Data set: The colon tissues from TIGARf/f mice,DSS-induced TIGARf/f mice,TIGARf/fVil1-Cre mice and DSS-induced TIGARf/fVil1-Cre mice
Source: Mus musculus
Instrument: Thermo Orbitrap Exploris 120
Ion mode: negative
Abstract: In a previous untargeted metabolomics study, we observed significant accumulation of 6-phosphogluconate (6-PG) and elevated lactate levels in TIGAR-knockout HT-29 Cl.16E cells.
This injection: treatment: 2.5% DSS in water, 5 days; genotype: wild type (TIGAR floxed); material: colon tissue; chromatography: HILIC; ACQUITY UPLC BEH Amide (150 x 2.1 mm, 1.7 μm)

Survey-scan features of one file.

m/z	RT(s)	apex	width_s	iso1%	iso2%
222.042	43	2.5e5	1	-	-
209.024	43	1.9e5	1	-	-
440.266	43	2.2e5	1	29	-
90.010	43	2.1e5	1	-	-
181.016	43	1.4e5	2	-	-
117.929	44	6.3e5	6	-	-
527.211	44	4.4e5	2	31	-
383.010	44	3.4e5	2	-	-
340.004	44	1.9e5	2	-	-
148.999	44	7.9e5	1	5	-
489.259	44	6.0e5	1	31	-
98.949	44	4.5e5	1	-	-
393.137	44	2.9e5	2	28	-
451.179	44	1.8e5	2	-	-
187.026	44	1.8e5	2	-	-
100.946	44	1.5e5	1	-	-
105.989	45	3.0e5	1	-	-
210.994	45	5.8e5	3	-	-
239.067	45	2.5e5	2	-	-
211.037	45	2.2e5	2	-	-
183.031	45	1.4e5	2	-	-
365.033	46	1.3e5	1	-	-
133.004	46	1.3e5	1	-	-
94.005	46	2.3e5	1	-	-
395.101	46	2.0e5	1	-	-
509.330	46	1.7e5	3	39	-
348.038	46	3.4e5	2	19	-
659.268	46	2.3e5	2	48	-
285.117	46	1.7e5	2	-	-
217.976	46	1.3e5	2	-	-
489.277	47	7.6e5	2	33	-
202.966	47	7.6e5	2	-	-
123.009	47	7.1e5	2	-	-
185.010	47	3.6e5	3	9	-
341.179	47	2.1e5	2	-	-
204.981	47	1.8e5	3	-	-
351.038	47	1.4e5	1	-	-
267.064	47	1.4e5	2	-	-
226.037	47	1.4e5	1	-	-
115.981	48	6.2e5	1	-	-
93.009	48	4.4e5	2	-	-
183.013	48	2.1e5	2	-	-
234.983	48	1.8e5	2	-	-
393.987	48	2.6e5	1	-	-
152.976	48	2.5e5	2	-	-
525.195	48	1.8e5	3	-	-
439.286	48	1.6e5	4	31	-
282.135	49	1.9e5	2	-	-
211.036	49	1.9e5	2	-	-
109.029	49	4.6e5	2	-	-
200.986	49	2.2e5	2	-	-
416.153	49	1.8e5	1	-	-
518.268	49	1.4e5	1	-	-
351.018	50	1.1e6	2	19	-
215.002	50	4.1e5	2	-	-
151.040	50	2.0e5	2	-	-
244.997	50	1.8e5	2	-	-
465.340	50	1.4e5	2	-	-
230.997	50	9.1e5	2	10	-
335.060	50	5.2e5	2	18	-
119.050	50	2.9e5	2	-	-
462.205	50	2.0e5	1	-	-
184.984	50	1.9e5	2	-	-
320.036	50	2.4e5	2	-	-
269.045	50	1.8e5	2	-	-
408.002	50	1.4e5	2	-	-
117.929	50	6.1e5	2	-	-
534.262	50	2.9e5	2	36	-
295.839	50	2.4e5	2	-	-
503.229	50	1.9e5	1	-	-
377.992	50	1.8e5	1	-	-
297.837	50	1.3e5	2	-	-
661.439	51	1.1e6	2	44	9
377.069	51	7.4e5	2	19	-
197.020	51	5.9e5	2	-	-
355.191	51	4.9e5	2	22	-
245.012	51	4.7e5	2	-	-
118.981	51	2.0e5	1	-	-
438.101	51	1.8e5	1	-	-
403.213	51	1.3e5	1	-	-
365.236	51	1.8e5	2	-	-
365.033	51	4.1e5	3	-	-
335.023	51	3.1e5	1	-	-
375.182	52	9.9e5	1	19	-
187.007	52	6.3e5	2	-	-
378.156	52	5.0e5	1	15	-
419.208	52	1.6e5	1	-	-
367.230	52	1.4e5	4	-	-
457.185	52	2.0e5	1	-	-
212.002	52	1.6e5	9	-	-
257.969	52	1.0e6	2	-	-
279.163	52	7.0e5	2	-	-
79.957	52	6.3e5	1	-	-
173.991	52	4.8e5	1	-	-
254.994	52	2.2e5	1	-	-
558.260	52	8.7e5	2	33	-
571.259	52	3.9e5	1	-	-
461.128	52	3.3e5	1	-	-
96.958	52	2.5e5	2	-	-
457.251	52	1.6e5	2	-	-
637.289	53	7.4e5	1	40	-
203.087	53	6.7e5	2	-	-
429.153	53	5.6e5	1	-	-
391.177	53	4.8e5	2	-	-
511.157	53	3.1e5	1	-	-
553.285	53	2.9e5	1	-	-
366.099	53	2.7e5	1	-	-
363.124	53	2.7e5	2	-	-
435.103	53	2.5e5	1	-	-
458.258	53	2.4e5	1	-	-
323.106	53	2.4e5	2	-	-
479.320	53	2.3e5	2	-	-
719.291	53	2.3e5	1	-	-
96.960	53	2.3e5	2	-	-
761.419	53	2.2e5	1	-	-
290.140	53	1.8e5	3	-	-
643.236	53	1.8e5	2	-	-
485.069	53	1.3e5	2	-	-
477.304	53	4.7e5	2	-	-
641.091	53	4.4e5	2	63	-
550.281	53	4.0e5	1	-	-
629.310	53	3.4e5	1	-	-
790.164	53	3.3e5	1	-	-
851.202	53	3.1e5	1	-	-
854.178	53	2.4e5	1	-	-
285.134	53	2.2e5	3	-	-
330.136	53	1.9e5	1	-	-
683.100	53	1.5e5	2	-	-
457.296	53	1.4e5	2	-	-
915.598	53	7.9e5	2	61	22
224.022	53	5.8e5	2	-	-
787.191	53	4.2e5	1	-	-
677.402	53	2.9e5	2	-	-
368.222	53	2.3e5	7	-	-
937.579	53	1.9e5	1	-	-
241.882	53	1.6e5	1	-	-
232.859	54	1.1e6	1	-	-
178.880	54	6.2e5	2	-	-
395.243	54	6.1e5	3	-	-
723.178	54	6.1e5	1	23	-
711.288	54	4.5e5	1	-	-
239.887	54	3.2e5	2	-	-
726.153	54	3.0e5	1	-	-
337.039	54	2.5e5	2	-	-
461.273	54	2.5e5	1	-	-
611.148	54	2.2e5	1	-	-
658.127	54	2.1e5	1	-	-
225.025	54	2.0e5	3	-	-
659.165	54	6.3e5	2	-	-
367.215	54	3.1e5	1	-	-
180.879	54	2.8e5	2	-	-
646.347	54	2.8e5	1	-	-
346.177	54	2.6e5	1	-	-
190.884	54	1.8e5	2	-	-
149.010	54	1.4e5	2	-	-
613.462	54	1.4e5	3	-	-
288.996	54	1.3e5	15	-	-
595.154	54	9.0e5	2	18	-
91.022	54	5.0e5	2	-	-
546.947	54	3.7e5	1	-	-
486.926	54	3.6e5	1	-	-
484.928	54	3.2e5	1	-	-
544.949	54	2.8e5	1	-	-
547.136	54	2.7e5	1	-	-
560.963	54	2.5e5	1	-	-
548.944	54	2.4e5	1	-	-
313.079	54	2.4e5	2	-	-
297.047	54	2.3e5	2	-	-
558.966	54	2.1e5	1	-	-
598.128	54	2.1e5	1	-	-
562.960	54	1.7e5	1	-	-
275.023	54	1.6e5	2	-	-
500.941	54	1.4e5	1	-	-
211.947	54	1.4e5	1	-	-
531.141	54	8.1e5	1	-	-
424.933	54	6.6e5	1	-	-
472.910	54	6.4e5	1	36	63
436.951	54	5.8e5	1	-	-
470.912	54	5.5e5	1	49	-
496.972	54	5.3e5	1	-	-
438.948	54	5.1e5	1	-	-
435.203	54	4.8e5	1	-	-
498.970	54	4.4e5	1	-	-
532.931	54	4.4e5	1	-	-
426.930	54	4.4e5	1	-	-
530.934	54	3.9e5	1	-	-
678.296	54	3.8e5	1	-	-
440.946	54	3.7e5	1	-	-
580.339	54	3.6e5	1	-	-
510.988	54	3.6e5	1	-	-
512.985	54	3.4e5	1	-	-
518.915	54	3.2e5	1	-	-
463.011	54	3.1e5	1	-	-
698.287	54	3.1e5	1	-	-
534.928	54	3.0e5	1	-	-
448.995	54	3.0e5	1	-	-
450.967	54	2.9e5	1	-	-
549.921	54	2.9e5	1	-	-
506.871	54	2.5e5	1	-	-
452.964	54	2.5e5	1	-	-
